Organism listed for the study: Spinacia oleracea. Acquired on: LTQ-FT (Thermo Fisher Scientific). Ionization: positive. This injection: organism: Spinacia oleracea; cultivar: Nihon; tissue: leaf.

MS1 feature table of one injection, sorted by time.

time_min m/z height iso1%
12.92 502.590 1.8e4 -
12.92 1105.661 1.7e4 -
12.92 502.583 1.7e4 -
12.92 394.894 1.6e4 -
12.92 394.888 1.6e4 -
12.92 425.263 1.5e4 -
12.92 252.076 1.2e4 -
12.92 368.569 1.0e4 -
12.92 425.255 8.8e3 -
12.92 614.244 8.3e3 -
12.92 394.880 7.9e3 -
12.95 691.049 2.9e4 -
12.95 552.845 2.5e4 -
12.95 460.702 1.7e4 -
12.95 368.563 1.2e4 -
12.95 447.189 1.0e4 -
12.95 428.212 8.5e3 -
12.98 447.390 1.1e4 -
13.04 502.612 9.0e3 -
13.07 350.117 1.6e4 23
13.07 789.805 1.0e4 -
13.10 552.859 9.8e3 -
13.10 921.409 7.9e3 -
13.16 691.125 1.2e4 -
13.16 541.282 9.5e3 -
13.19 460.731 8.2e3 -
13.19 394.914 7.7e3 -
13.22 614.309 1.3e4 -
13.22 552.880 1.1e4 -
13.22 789.825 1.1e4 -
13.22 441.388 9.9e3 -
13.22 394.918 8.4e3 -
13.22 502.620 7.9e3 -
13.22 425.295 7.7e3 -
13.25 1105.708 8.4e3 -
13.29 469.354 1.2e4 -
13.29 552.862 8.7e3 -
13.32 323.070 2.5e4 28
13.32 699.161 1.7e4 31
13.32 416.119 1.4e4 -
13.32 587.744 7.4e3 -
13.38 350.117 1.9e4 -
13.38 344.134 1.4e4 -
13.38 541.282 9.1e3 -
13.41 1382.054 7.8e3 -
13.41 502.584 7.8e3 -
13.44 691.045 1.3e4 -
13.44 789.764 1.1e4 -
13.44 552.840 1.1e4 -
13.48 394.889 9.3e3 -
13.48 551.854 7.5e3 38
13.51 418.135 2.0e4 -
13.54 691.075 1.8e4 -
13.54 614.296 1.5e4 -
13.54 727.184 1.3e4 -
13.54 1105.696 1.1e4 -
13.54 425.286 9.8e3 -
13.57 650.445 2.0e4 113
13.57 552.860 1.8e4 -
13.57 394.903 1.4e4 -
13.57 425.279 1.0e4 -
13.57 460.720 1.0e4 -
13.63 691.053 1.5e4 -
13.63 614.270 1.4e4 -
13.63 552.846 1.1e4 -
13.63 425.266 7.3e3 -
13.69 350.117 1.7e4 -
13.69 538.128 1.3e4 -
13.72 236.184 9.8e3 -
13.72 385.171 9.2e3 -
13.76 394.898 8.1e3 -
13.79 812.422 8.8e3 -
13.82 731.466 1.9e4 48
13.82 548.726 8.7e3 -
13.85 548.851 1.6e4 -
13.85 430.192 1.1e4 -
13.85 731.132 8.6e3 134
13.85 309.998 7.6e3 -
13.85 921.379 7.4e3 -
13.88 731.300 1.3e4 92
13.88 691.037 1.2e4 -
13.88 614.257 1.2e4 -
13.88 627.115 1.1e4 -
13.88 627.258 1.1e4 -
13.88 552.833 1.0e4 -
13.88 789.752 9.0e3 -
13.88 447.792 8.4e3 -
13.88 548.977 8.4e3 -
13.88 626.829 8.1e3 -
13.92 334.161 2.0e4 -
13.92 236.184 1.1e4 -
13.92 424.182 1.0e4 -
13.92 626.971 1.0e4 -
13.92 1140.659 9.3e3 -
13.92 551.353 9.3e3 30
13.98 350.117 2.0e4 18
14.01 614.278 1.8e4 -
14.01 394.897 1.3e4 -
14.01 921.399 1.0e4 -
14.04 168.102 2.6e4 -
14.04 1268.792 2.2e4 84
14.04 691.057 1.9e4 -
14.04 552.851 1.5e4 -
14.04 460.709 9.9e3 -
14.04 469.354 8.4e3 -
14.07 168.102 2.0e4 -
14.07 614.312 1.7e4 -
14.10 394.910 9.8e3 -
14.10 460.728 9.3e3 -
14.13 614.290 1.2e4 -
14.13 552.868 1.2e4 -
14.13 789.796 1.0e4 -
14.13 249.206 9.4e3 -
14.13 1382.108 9.0e3 -
14.13 502.608 8.9e3 -
14.16 789.807 1.2e4 -
14.19 271.075 1.4e4 -
14.25 812.418 8.9e3 -
14.25 502.597 8.9e3 -
14.25 1105.683 8.5e3 -
14.28 691.063 1.4e4 -
14.28 552.853 1.3e4 -
14.28 236.184 1.3e4 -
14.28 541.282 1.1e4 -
14.28 425.277 9.8e3 -
14.28 921.409 7.9e3 -
14.31 551.353 9.9e3 30
14.31 394.898 9.8e3 -
14.31 789.762 9.4e3 -
14.31 614.269 9.2e3 -
14.35 614.259 1.0e4 -
14.35 552.842 8.1e3 -
14.38 478.138 1.2e4 -
14.38 460.712 8.7e3 -
14.38 635.590 8.4e3 -
14.41 688.157 1.2e4 -
14.41 469.354 7.6e3 -
14.44 460.727 7.5e3 -
14.47 614.287 1.2e4 -
14.50 374.109 1.9e4 -
14.50 541.282 1.1e4 62
14.54 425.271 8.5e3 -
14.54 502.591 8.3e3 -
14.57 350.117 1.8e4 -
14.57 236.184 1.4e4 -
14.57 691.048 1.1e4 -
14.57 614.267 1.1e4 -
14.63 308.001 7.9e3 -
14.72 614.293 1.3e4 -
14.76 198.112 1.8e4 -
14.76 402.197 1.4e4 -
14.76 552.866 1.2e4 -
14.79 582.276 2.6e4 -
14.79 691.109 1.2e4 -
14.79 1298.805 1.1e4 94
14.79 552.891 9.8e3 -
14.79 385.171 8.7e3 -
14.81 239.139 9.7e3 -
14.84 614.300 1.5e4 -
14.84 552.879 1.2e4 -
14.84 502.616 8.3e3 -
14.84 425.289 7.9e3 -
14.87 441.181 2.3e4 -
14.87 394.913 8.0e3 -
14.94 418.171 1.1e4 -
14.97 566.155 2.4e4 21
14.97 541.282 1.2e4 -
15.00 692.529 2.3e4 -
15.00 614.267 1.3e4 -
15.00 692.780 1.1e4 -
15.06 377.042 2.0e4 -
15.06 677.293 1.3e4 -
15.06 425.281 1.0e4 -
15.06 207.112 7.7e3 -
15.09 614.284 1.7e4 -
15.09 691.071 1.7e4 -
15.09 789.791 1.3e4 -
15.12 552.861 1.6e4 -
15.12 1382.099 1.1e4 -
15.12 394.904 1.1e4 -
15.15 359.155 1.9e4 -
15.15 1266.777 1.5e4 73
15.15 502.594 1.2e4 -
15.15 414.285 1.2e4 -
15.15 502.601 1.1e4 -
15.15 422.160 9.2e3 -
15.15 691.041 8.9e3 -
15.18 691.057 2.2e4 -
15.18 614.275 2.0e4 -
15.18 552.849 1.7e4 -
15.18 614.290 1.6e4 -
15.18 425.272 1.2e4 -
15.18 394.896 1.1e4 -
15.18 394.900 1.0e4 -
15.20 373.171 1.6e4 -
15.20 323.637 1.4e4 -
15.20 425.277 9.6e3 -
15.20 308.000 9.0e3 -
15.20 460.717 8.2e3 -
15.20 610.212 7.8e3 -
15.23 921.422 9.8e3 -
15.26 812.419 9.1e3 -
15.26 1105.703 7.6e3 -
15.39 552.835 1.0e4 -
15.39 394.884 7.6e3 -
15.39 502.579 7.4e3 -
15.42 350.117 2.1e4 -
15.45 384.115 2.3e4 -
15.55 540.948 2.4e4 -
15.55 691.043 1.3e4 -
15.55 614.264 1.3e4 -
15.55 394.889 9.1e3 -
15.55 308.001 7.4e3 -
15.58 651.854 1.9e4 -
15.61 651.053 2.3e4 -
15.61 691.069 1.6e4 -
15.61 614.286 1.5e4 -
15.61 921.418 8.4e3 -
15.61 1105.693 7.8e3 -
15.64 717.956 2.2e4 -
15.64 551.353 1.1e4 -
15.67 691.084 1.4e4 -
15.67 614.301 1.3e4 -
15.67 552.872 1.1e4 -
15.67 541.282 9.9e3 -
15.67 425.290 8.7e3 -
15.70 220.118 8.9e3 -
15.74 266.233 7.8e3 -
15.77 456.163 1.5e4 -
15.80 637.447 2.2e4 -
15.80 637.646 2.0e4 -
15.80 691.043 1.7e4 -
15.80 614.263 1.5e4 -
15.80 552.838 1.3e4 -
15.80 394.888 9.7e3 -
15.80 460.701 8.8e3 -
15.80 516.231 8.1e3 -
15.80 308.001 7.4e3 -
15.83 552.852 1.3e4 -
15.83 789.775 1.3e4 -
15.83 460.714 9.8e3 -
15.86 691.056 1.7e4 -
15.86 614.273 1.6e4 -
15.86 303.794 1.2e4 45
15.86 1382.054 1.0e4 -
15.86 921.388 9.5e3 -
15.86 460.706 8.5e3 -
15.89 394.892 8.2e3 -
15.92 502.605 9.8e3 -
15.92 425.284 9.5e3 -
15.92 309.998 7.8e3 -
15.95 729.210 2.4e4 30
15.95 746.236 1.6e4 -
15.95 711.199 1.5e4 -
15.95 1105.704 1.0e4 -
15.98 448.189 2.2e4 -
15.98 612.230 1.9e4 -
16.01 552.873 1.0e4 -
16.04 350.117 2.2e4 -
16.04 691.087 1.3e4 -
16.04 272.795 1.0e4 -
16.04 621.278 8.5e3 -
16.08 614.294 1.5e4 -
16.08 541.282 1.0e4 -
16.08 614.310 9.2e3 -
16.08 552.880 8.1e3 -
16.14 394.899 9.4e3 -
16.17 789.784 1.3e4 -
16.17 614.288 8.2e3 -
16.17 381.036 8.0e3 -
16.20 612.230 1.5e4 -
16.20 921.408 9.5e3 -
16.23 434.725 2.9e4 -
16.23 309.998 8.1e3 -
16.23 561.694 8.0e3 -
16.23 249.206 7.5e3 -
16.27 552.852 1.4e4 -
16.27 522.075 1.0e4 -
16.27 652.342 7.6e3 -
16.30 460.091 2.3e4 22
16.30 425.263 8.4e3 -
16.33 499.265 2.7e4 -
16.33 691.042 1.6e4 -
16.33 614.263 1.6e4 -
16.33 499.466 1.0e4 -
16.33 921.385 9.7e3 -
16.33 1105.648 9.3e3 -
16.33 460.696 8.1e3 -
16.36 499.066 2.1e4 -
16.36 281.160 1.6e4 -
16.36 623.831 1.3e4 -
16.36 502.582 9.1e3 -
16.36 394.888 8.2e3 -
16.39 541.686 8.8e3 -
16.42 541.485 1.7e4 -
16.45 552.819 1.1e4 -
16.45 394.871 9.5e3 -
16.48 518.677 1.7e4 -
16.48 518.476 1.3e4 -
16.48 518.877 9.8e3 -
16.51 614.250 1.4e4 -
16.51 552.828 1.2e4 -
16.51 551.353 1.0e4 -
16.51 266.233 7.4e3 -
16.55 691.030 1.4e4 -
16.55 789.743 1.2e4 -
16.55 394.878 1.1e4 -
16.55 502.570 9.3e3 -
16.55 460.690 8.7e3 -
16.55 921.360 8.3e3 -
16.55 425.252 8.0e3 -
16.58 536.198 1.6e4 -
16.58 717.504 1.0e4 80
16.58 394.165 9.5e3 -
16.61 236.184 1.4e4 -
16.61 614.287 8.2e3 -
16.64 552.834 1.2e4 -
16.64 394.883 9.9e3 -
16.64 309.998 9.8e3 -
16.64 425.258 7.6e3 -
16.64 502.576 7.5e3 -
16.67 540.613 2.8e4 83
16.67 921.253 7.6e3 -
16.70 614.268 1.6e4 -
16.70 394.891 9.7e3 -
16.74 789.761 1.2e4 -
16.74 1382.043 1.0e4 -
16.74 921.374 7.6e3 -
16.74 502.577 7.5e3 -
16.80 691.024 1.4e4 -
16.80 903.233 1.4e4 51
16.80 425.250 8.2e3 -
16.83 325.150 1.7e4 -
16.83 342.176 1.4e4 -
16.83 613.607 1.0e4 -
16.83 308.001 8.5e3 -
16.83 972.488 8.5e3 -
16.86 614.279 1.4e4 -
16.86 789.785 1.3e4 -
16.89 336.817 1.6e4 33
16.89 469.354 8.7e3 -
16.89 460.711 7.6e3 -
16.92 691.059 1.6e4 -
16.92 1139.656 1.4e4 -
16.92 552.850 1.3e4 -
16.92 551.352 1.1e4 30
16.92 589.566 9.1e3 -
16.92 502.592 8.7e3 -
16.92 394.896 8.0e3 -
16.95 552.840 1.5e4 -
16.95 425.264 1.1e4 -
16.95 394.888 1.1e4 -
16.95 460.704 1.0e4 -
16.95 921.383 9.6e3 -
16.98 786.167 1.4e4 -
17.01 298.097 1.8e4 -
17.01 805.354 1.8e4 57
17.01 691.069 1.7e4 -
17.01 346.495 1.7e4 33
17.01 336.817 1.5e4 -
17.01 614.290 1.5e4 -
17.01 502.604 1.1e4 -
17.01 805.688 1.0e4 -
17.01 255.091 1.0e4 -
17.01 425.280 1.0e4 -
17.04 805.186 9.4e3 195
17.04 541.282 8.5e3 -
17.04 255.090 7.6e3 -
17.07 386.203 9.4e3 -
17.07 552.854 7.8e3 -
17.07 381.036 7.3e3 -
17.10 413.142 2.2e4 -
17.10 517.229 2.1e4 -
17.13 560.107 1.8e4 -
17.13 560.307 1.3e4 -
17.13 560.508 1.0e4 -
17.16 614.257 1.6e4 -
17.16 691.036 1.6e4 -
17.16 552.832 1.4e4 -
17.16 789.756 1.3e4 -
17.16 1382.039 1.0e4 -
17.16 921.366 9.2e3 -
17.16 394.883 9.2e3 -
17.16 803.021 8.9e3 -
17.16 502.576 8.2e3 -
17.16 460.696 8.1e3 -
17.19 288.135 1.1e4 -
17.19 802.855 1.1e4 -
17.19 309.998 7.9e3 -
17.19 394.878 7.5e3 -
17.22 614.247 1.5e4 -
17.22 691.024 1.4e4 -
17.22 552.824 1.2e4 -
17.22 789.737 1.2e4 -
17.22 425.258 8.5e3 -
17.22 460.689 7.3e3 -
17.25 1119.729 2.4e4 -
17.25 551.353 9.4e3 -
17.25 541.616 7.3e3 -
17.28 236.184 1.8e4 -
